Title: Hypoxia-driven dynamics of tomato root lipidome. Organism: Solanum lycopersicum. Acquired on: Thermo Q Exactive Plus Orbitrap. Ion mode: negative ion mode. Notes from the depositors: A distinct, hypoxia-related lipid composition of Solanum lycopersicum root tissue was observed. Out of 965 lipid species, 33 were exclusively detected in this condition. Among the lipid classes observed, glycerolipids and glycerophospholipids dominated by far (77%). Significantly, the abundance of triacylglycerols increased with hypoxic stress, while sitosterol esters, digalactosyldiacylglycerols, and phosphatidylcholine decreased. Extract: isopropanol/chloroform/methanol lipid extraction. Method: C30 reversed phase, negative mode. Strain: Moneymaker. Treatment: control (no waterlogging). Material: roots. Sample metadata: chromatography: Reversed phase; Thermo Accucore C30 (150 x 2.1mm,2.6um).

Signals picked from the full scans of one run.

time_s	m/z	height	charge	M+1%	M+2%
1200	824.6181	6.4e4	1	60	-
1201	158.9090	5.6e4	-	-	-
1202	811.6047	3.0e5	1	29	-
1203	330.8569	6.0e4	-	-	-
1204	112.9458	1.7e5	-	-	-
1204	135.8935	5.3e4	-	-	-
1205	112.9803	1.7e5	-	-	-
1205	336.8556	1.2e5	-	-	-
1205	334.8546	9.3e4	-	-	-
1205	158.9678	6.6e4	-	-	-
1205	127.0387	6.1e4	-	-	-
1205	335.8561	6.0e4	-	-	-
1205	256.9061	5.8e4	-	-	-
1205	112.9805	1.9e5	-	-	-
1205	200.8582	1.8e5	-	-	-
1205	160.8916	8.0e4	-	-	-
1205	233.9303	5.4e4	-	-	-
1206	259.9006	1.1e5	-	-	-
1206	333.8559	8.4e4	-	-	-
1207	113.0230	2.0e5	-	-	-
1207	136.8904	1.2e5	-	-	-
1207	207.0504	7.8e4	-	-	-
1207	213.9101	2.0e5	-	-	-
1207	100.9245	1.9e5	1	9	-
1207	214.9087	6.1e4	-	-	-
1208	113.9248	4.0e5	-	-	-
1208	118.9230	3.4e5	-	-	-
1208	974.7221	6.2e4	-	-	-
1209	134.8934	4.2e5	-	-	-
1209	160.9173	2.7e5	-	-	-
1209	131.9144	1.8e5	1	12	-
1209	112.9447	1.6e5	-	-	-
1209	158.9896	9.6e4	-	-	-
1209	112.9800	2.0e5	-	-	-
1209	113.0227	2.0e5	-	-	-
1209	158.9677	6.8e4	-	-	-
1211	938.6552	9.6e4	1	53	25
1211	558.4972	2.5e5	1	21	-
1211	113.0233	2.0e5	-	-	-
1211	984.6449	9.5e4	1	69	22
1211	159.0400	5.9e4	-	-	-
1212	127.0387	5.7e4	-	-	-
1213	112.9459	1.5e5	-	-	-
1213	753.6058	5.3e4	-	-	-
1214	113.0234	1.6e5	-	-	-
1216	752.6023	1.0e5	-	-	-
1217	112.9445	1.2e5	-	-	-
1217	684.6149	2.2e5	1	50	11
1219	112.9455	1.4e5	-	-	-
1220	117.9350	3.3e5	-	-	-
1220	149.9357	2.9e5	1	4	-
1220	146.9222	9.0e4	-	-	-
1221	127.0387	6.3e4	-	-	-
1222	113.0227	2.1e5	-	-	-
1222	113.9248	2.6e5	-	-	-
1222	158.9896	1.0e5	-	-	-
1223	112.9807	1.7e5	-	-	-
1224	112.9803	1.9e5	-	-	-
1226	810.5922	4.3e5	1	55	20
1226	317.0057	5.4e4	-	-	-
1226	134.8934	3.7e5	-	-	-
1226	160.8915	8.3e4	-	-	-
1226	294.9502	6.8e4	-	-	-
1228	160.9173	2.4e5	-	-	-
1228	796.5401	5.4e4	1	54	-
1228	113.9248	3.9e5	-	-	-
1228	113.0232	2.0e5	-	-	-
1228	131.0701	7.3e4	-	-	-
1228	115.9153	6.4e4	-	-	-
1228	227.9814	6.1e4	-	-	-
1228	160.9900	5.3e4	-	-	-
1228	144.9174	5.3e4	-	-	-
1229	133.9223	3.8e5	1	10	-
1229	259.9006	1.8e5	-	-	-
1229	134.9205	9.0e4	-	-	-
1229	102.9305	8.4e4	-	-	-
1229	333.8559	8.3e4	-	-	-
1229	201.8583	7.1e4	-	-	-
1229	900.6700	6.0e4	1	75	-
1230	142.9278	4.2e5	-	-	-
1230	134.8934	4.1e5	-	-	-
1230	118.9228	3.7e5	-	-	-
1230	200.8581	2.5e5	-	-	-
1230	130.9277	1.7e5	-	-	-
1230	118.9351	9.5e4	-	-	-
1230	115.9235	6.8e4	-	-	-
1230	214.9087	6.8e4	-	-	-
1230	274.8957	6.6e4	1	19	-
1230	158.9810	6.4e4	-	-	-
1231	113.9248	4.3e5	-	-	-
1231	117.9177	2.7e5	-	-	-
1231	101.9323	2.4e5	-	-	-
1231	213.9101	2.2e5	1	15	-
1231	136.8904	1.2e5	-	-	-
1231	336.8556	1.2e5	1	16	49
1231	303.8984	6.6e4	1	23	-
1231	257.9084	6.3e4	-	-	-
1231	210.9158	1.1e5	-	-	-
1231	256.9062	8.0e4	-	-	-
1231	902.6945	7.7e4	-	-	-
1231	115.9150	6.4e4	-	-	-
1231	115.9593	5.9e4	-	-	-
1232	199.8504	6.7e4	-	-	-
1233	218.8774	1.7e5	-	-	-
1233	221.8783	1.7e5	-	-	-
1233	118.9255	1.5e5	-	-	-
1233	190.8875	1.2e5	-	-	-
1234	222.8777	3.7e5	-	-	-
1234	149.9357	3.2e5	-	-	-
1234	220.8770	3.0e5	-	-	-
1234	216.8791	2.2e5	-	-	-
1234	224.8798	1.6e5	-	-	-
1234	248.9602	1.6e5	-	-	-
1234	913.6736	9.7e4	1	37	-
1234	334.8546	9.3e4	-	-	-
1234	156.8938	7.7e4	-	-	-
1234	330.8569	7.4e4	-	-	-
1234	159.8928	7.3e4	-	-	-
1234	188.8871	7.3e4	-	-	-
1234	160.9344	7.0e4	-	-	-
1234	335.8560	5.9e4	-	-	-
1234	164.8944	5.6e4	-	-	-
1234	144.9163	5.5e4	-	-	-
1235	112.9802	1.9e5	-	-	-
1235	112.9808	1.7e5	-	-	-
1235	187.8880	6.8e4	-	-	-
1235	100.9447	6.1e4	-	-	-
1235	158.9679	5.5e4	-	-	-
1236	219.8781	2.5e5	-	-	-
1236	113.0224	2.1e5	-	-	-
1236	912.6700	1.9e5	-	-	-
1236	101.9227	6.4e4	-	-	-
1237	197.9624	6.6e4	-	-	-
1237	158.9679	6.3e4	-	-	-
1238	884.6386	1.4e5	1	73	22
1239	127.0386	6.2e4	-	-	-
1239	145.0494	2.1e5	-	-	-
1239	112.9456	1.7e5	-	-	-
1240	115.8791	6.0e4	-	-	-
1240	134.8934	3.0e5	-	-	-
1240	184.8889	7.6e4	-	-	-
1241	130.9277	1.5e5	-	-	-
1241	159.0386	5.4e4	-	-	-
1242	796.6195	1.0e5	-	-	-
1242	743.6158	5.8e4	-	-	-
1243	100.9245	1.8e5	-	-	-
1243	680.6177	9.1e4	1	42	-
1244	112.9447	1.7e5	-	-	-
1244	158.9897	1.2e5	-	-	-
1245	112.9802	1.9e5	-	-	-
1245	127.0386	5.6e4	-	-	-
1246	100.9245	1.7e5	-	-	-
1247	113.0230	2.3e5	-	-	-
1247	131.0337	1.1e5	-	-	-
1247	160.8916	6.7e4	-	-	-
1248	149.9357	3.2e5	1	3	-
1248	112.9805	1.9e5	-	-	-
1248	112.9875	1.9e5	-	-	-
1248	900.6700	4.2e5	1	53	-
1250	113.9248	2.5e5	-	-	-
1250	112.9801	2.0e5	-	-	-
1251	145.0494	2.2e5	-	-	-
1251	113.0229	2.1e5	-	-	-
1251	138.0184	1.5e5	-	-	-
1251	129.0544	9.6e4	-	-	-
1251	902.6768	7.3e4	-	-	-
1252	113.0232	1.8e5	-	-	-
1253	884.6859	1.1e5	-	-	-
1253	113.0218	7.5e4	-	-	-
1254	146.9222	1.1e5	-	-	-
1255	885.6873	6.1e4	1	45	-
1255	116.9196	3.5e5	-	-	-
1256	112.9803	1.5e5	-	-	-
1256	843.6357	1.4e5	1	50	23
1256	146.9223	1.2e5	-	-	-
1256	127.0387	6.2e4	-	-	-
1257	113.0234	1.5e5	-	-	-
1258	112.9462	1.0e5	-	-	-
1259	113.0227	1.9e5	-	-	-
1260	855.6355	1.7e5	1	52	19
1261	112.9454	1.4e5	-	-	-
1262	112.9802	1.6e5	-	-	-
1263	812.6174	2.9e5	1	49	-
1263	698.6305	8.9e4	1	50	-
1263	817.6204	5.8e4	1	41	18
1263	113.9248	2.9e5	-	-	-
1264	112.9457	1.5e5	-	-	-
1265	113.0235	2.0e5	-	-	-
1265	100.9245	1.6e5	-	-	-
1266	149.9357	3.6e5	-	-	-
1266	112.9445	1.5e5	-	-	-
1266	159.8928	7.2e4	-	-	-
1266	317.0057	7.0e4	-	-	-
1266	127.0387	6.4e4	-	-	-
1266	137.0344	5.6e4	-	-	-
1267	143.0702	7.4e4	-	-	-
1268	112.9796	1.9e5	-	-	-
1268	826.6244	1.9e5	-	-	-
1268	159.0387	5.4e4	-	-	-
1269	113.9249	3.3e5	-	-	-
